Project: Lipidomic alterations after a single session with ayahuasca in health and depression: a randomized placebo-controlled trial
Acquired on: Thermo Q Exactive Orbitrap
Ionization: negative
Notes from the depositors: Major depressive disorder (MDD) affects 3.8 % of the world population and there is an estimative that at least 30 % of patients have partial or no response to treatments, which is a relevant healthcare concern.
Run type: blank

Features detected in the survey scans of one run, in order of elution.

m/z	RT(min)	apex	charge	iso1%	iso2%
227.0925	10.81	2.5e5	-	-	-
127.0401	10.81	2.0e5	-	-	-
605.4631	10.83	3.7e5	-	-	-
303.1450	10.83	3.4e5	-	-	-
378.9852	10.83	2.9e5	-	-	-
336.9522	10.83	2.9e5	-	-	-
350.9480	10.83	2.8e5	-	-	-
156.9810	10.83	2.5e5	-	-	-
461.2398	10.83	2.3e5	-	-	-
287.1140	10.83	2.3e5	-	-	-
303.1818	10.83	2.1e5	-	-	-
416.9760	10.84	4.4e5	-	-	-
216.9890	10.84	3.0e5	-	-	-
475.2545	10.84	2.5e5	-	-	-
403.2339	10.84	2.4e5	-	-	-
135.0452	10.85	2.8e5	-	-	-
407.2827	10.85	2.2e5	-	-	-
627.5204	10.86	4.0e5	-	-	-
318.0369	10.86	2.5e5	-	-	-
661.5261	10.87	3.1e5	-	-	-
156.9442	10.87	3.0e5	-	-	-
104.3034	10.87	2.0e5	-	-	-
485.3074	10.88	2.8e5	-	-	-
358.9618	10.88	2.7e5	-	-	-
215.1654	10.88	2.7e5	-	-	-
217.0889	10.88	2.6e5	-	-	-
447.2714	10.88	2.2e5	-	-	-
141.0112	10.90	4.4e5	-	-	-
456.9347	10.90	3.2e5	-	-	-
299.1864	10.90	3.1e5	-	-	-
183.1027	10.90	2.8e5	-	-	-
433.2080	10.90	2.8e5	-	-	-
199.1340	10.91	2.7e5	-	-	-
592.9213	10.91	2.5e5	-	-	-
440.9495	10.91	2.5e5	-	-	-
216.9181	10.91	2.5e5	-	-	-
747.7234	10.92	4.1e5	1	51	-
355.0107	10.92	3.5e5	-	-	-
791.7497	10.92	3.5e5	-	-	-
215.1289	10.92	3.3e5	-	-	-
759.4033	10.92	3.2e5	-	-	-
239.1287	10.92	2.8e5	-	-	-
255.9490	10.92	2.7e5	-	-	-
415.1975	10.92	2.7e5	-	-	-
689.6820	10.92	2.4e5	-	-	-
820.5977	10.92	2.4e5	-	-	-
372.9394	10.92	1.9e5	-	-	-
529.4628	10.93	4.5e5	-	-	-
300.0810	10.93	3.2e5	-	-	-
438.9793	10.93	3.0e5	-	-	-
379.1978	10.93	2.3e5	-	-	-
419.2286	10.93	2.0e5	-	-	-
141.0243	10.94	2.6e5	-	-	-
509.3532	10.95	3.3e5	-	-	-
227.0927	10.95	2.2e5	-	-	-
341.2333	10.95	2.1e5	-	-	-
173.0043	10.97	2.7e5	-	-	-
401.9993	10.97	2.4e5	-	-	-
422.3024	10.97	2.3e5	-	-	-
423.2606	10.97	2.1e5	-	-	-
173.1183	10.98	2.4e5	-	-	-
424.4247	10.99	4.1e5	-	-	-
925.8103	10.99	4.1e5	-	-	-
371.1710	10.99	3.9e5	-	-	-
209.9691	10.99	3.3e5	-	-	-
871.6607	10.99	3.2e5	-	-	-
429.2497	10.99	2.9e5	-	-	-
952.8299	10.99	2.6e5	-	-	-
503.2864	10.99	2.5e5	-	-	-
327.1453	10.99	2.4e5	-	-	-
487.2907	10.99	2.0e5	-	-	-
437.4365	11.00	4.5e5	-	-	-
469.0295	11.00	3.3e5	-	-	-
347.1712	11.00	2.5e5	-	-	-
367.2854	11.00	2.3e5	-	-	-
440.9496	11.00	2.1e5	-	-	-
257.0520	11.01	2.9e5	-	-	-
845.7967	11.01	2.6e5	-	-	-
203.9999	11.01	2.3e5	-	-	-
491.2481	11.01	2.2e5	-	-	-
549.3649	11.02	3.1e5	-	-	-
301.0108	11.02	2.8e5	-	-	-
461.2396	11.02	2.7e5	-	-	-
447.2714	11.02	2.4e5	-	-	-
285.1345	11.04	3.5e5	-	-	-
517.3018	11.04	3.2e5	-	-	-
789.7693	11.04	2.7e5	-	-	-
389.2182	11.05	3.4e5	-	-	-
287.1142	11.05	2.8e5	-	-	-
301.0777	11.05	2.3e5	-	-	-
211.1340	11.06	3.4e5	-	-	-
621.0016	11.06	2.7e5	-	-	-
531.2834	11.07	3.0e5	-	-	-
429.2132	11.07	2.4e5	-	-	-
137.0608	11.07	2.3e5	-	-	-
419.2400	11.07	2.3e5	-	-	-
133.9917	11.07	2.0e5	-	-	-
317.1970	11.08	3.1e5	-	-	-
287.1868	11.08	2.5e5	-	-	-
1005.5549	11.09	3.2e5	-	-	-
889.5128	11.09	3.0e5	-	-	-
603.2519	11.09	2.6e5	-	-	-
101.0608	11.09	2.4e5	-	-	-
919.5684	11.11	4.1e5	1	85	-
877.5308	11.11	4.0e5	-	-	-
1007.5838	11.11	3.9e5	-	-	-
953.5531	11.11	3.8e5	-	-	-
982.5617	11.11	3.0e5	-	-	-
373.2233	11.11	2.8e5	-	-	-
334.9930	11.11	2.6e5	-	-	-
429.2496	11.11	2.5e5	-	-	-
877.5744	11.11	2.3e5	-	-	-
248.0801	11.12	3.3e5	-	-	-
194.9888	11.12	2.9e5	-	-	-
213.1133	11.12	2.7e5	-	-	-
345.1919	11.12	2.6e5	-	-	-
702.5968	11.13	3.7e5	-	-	-
224.0234	11.13	3.3e5	-	-	-
831.8160	11.13	3.0e5	-	-	-
285.2710	11.13	2.9e5	-	-	-
351.2521	11.13	2.3e5	-	-	-
215.0101	11.13	1.9e5	-	-	-
660.5535	11.14	4.0e5	-	-	-
1042.5291	11.14	3.9e5	-	-	-
494.3417	11.14	3.3e5	-	-	-
234.9758	11.14	3.2e5	-	-	-
228.0453	11.14	3.2e5	-	-	-
543.2305	11.14	2.6e5	-	-	-
135.0452	11.14	2.4e5	-	-	-
1004.5552	11.15	4.3e5	-	-	-
131.0713	11.15	1.9e5	-	-	-
961.5520	11.17	4.1e5	-	-	-
415.1974	11.17	2.8e5	-	-	-
926.5790	11.17	2.6e5	-	-	-
200.1737	11.18	2.9e5	-	-	-
429.2130	11.18	2.8e5	-	-	-
465.9867	11.18	1.8e5	-	-	-
464.0159	11.19	3.8e5	-	-	-
198.9756	11.19	3.3e5	-	-	-
321.1554	11.19	3.0e5	-	-	-
447.2711	11.19	2.7e5	-	-	-
369.1274	11.19	2.5e5	-	-	-
1075.5925	11.19	2.4e5	-	-	-
925.5772	11.20	4.4e5	-	-	-
156.9810	11.20	3.0e5	-	-	-
971.8325	11.20	2.9e5	-	-	-
394.1741	11.20	2.9e5	-	-	-
1004.6085	11.20	2.7e5	-	-	-
869.6105	11.20	2.5e5	-	-	-
881.6214	11.21	4.5e5	-	-	-
747.5823	11.21	4.2e5	-	-	-
980.5628	11.21	4.1e5	-	-	-
802.8106	11.21	3.9e5	-	-	-
284.0304	11.21	2.9e5	-	-	-
873.8644	11.21	2.9e5	-	-	-
479.4835	11.21	2.9e5	-	-	-
215.1653	11.22	2.6e5	-	-	-
311.2227	11.22	2.2e5	-	-	-
962.5550	11.24	4.1e5	-	-	-
1003.6063	11.24	3.3e5	-	-	-
807.6214	11.24	3.0e5	-	-	-
981.6048	11.24	2.9e5	-	-	-
445.2087	11.24	2.9e5	-	-	-
313.2386	11.24	2.9e5	-	-	-
341.1607	11.24	2.5e5	-	-	-
187.1340	11.24	2.2e5	-	-	-
362.9819	11.25	4.2e5	-	-	-
383.1433	11.25	3.2e5	-	-	-
800.5559	11.25	3.2e5	-	-	-
418.2156	11.25	2.4e5	-	-	-
301.0109	11.25	2.3e5	-	-	-
341.2230	11.25	2.0e5	-	-	-
963.5516	11.26	4.5e5	-	-	-
1111.5689	11.26	3.4e5	1	65	-
379.1977	11.26	3.0e5	-	-	-
859.6183	11.26	2.8e5	-	-	-
905.5860	11.27	4.1e5	-	-	-
873.5870	11.27	3.7e5	-	-	-
487.2908	11.27	2.7e5	-	-	-
183.0330	11.27	2.5e5	-	-	-
871.5929	11.28	4.2e5	-	-	-
801.5526	11.28	3.8e5	-	-	-
432.9507	11.28	2.8e5	-	-	-
977.9225	11.28	2.5e5	-	-	-
418.9130	11.28	2.5e5	-	-	-
300.0812	11.29	2.5e5	-	-	-
182.9887	11.29	2.3e5	-	-	-
158.1267	11.31	4.7e5	-	-	-
842.5923	11.31	4.2e5	-	-	-
669.2962	11.31	3.2e5	-	-	-
448.9967	11.31	2.8e5	-	-	-
874.5870	11.31	2.5e5	-	-	-
531.3172	11.31	2.3e5	-	-	-
1113.5705	11.31	2.3e5	-	-	-
102.8509	11.31	2.0e5	-	-	-
217.0141	11.32	4.6e5	-	-	-
756.5671	11.32	3.5e5	-	-	-
850.6326	11.32	3.3e5	-	-	-
477.2705	11.32	2.8e5	-	-	-
419.2652	11.32	2.6e5	-	-	-
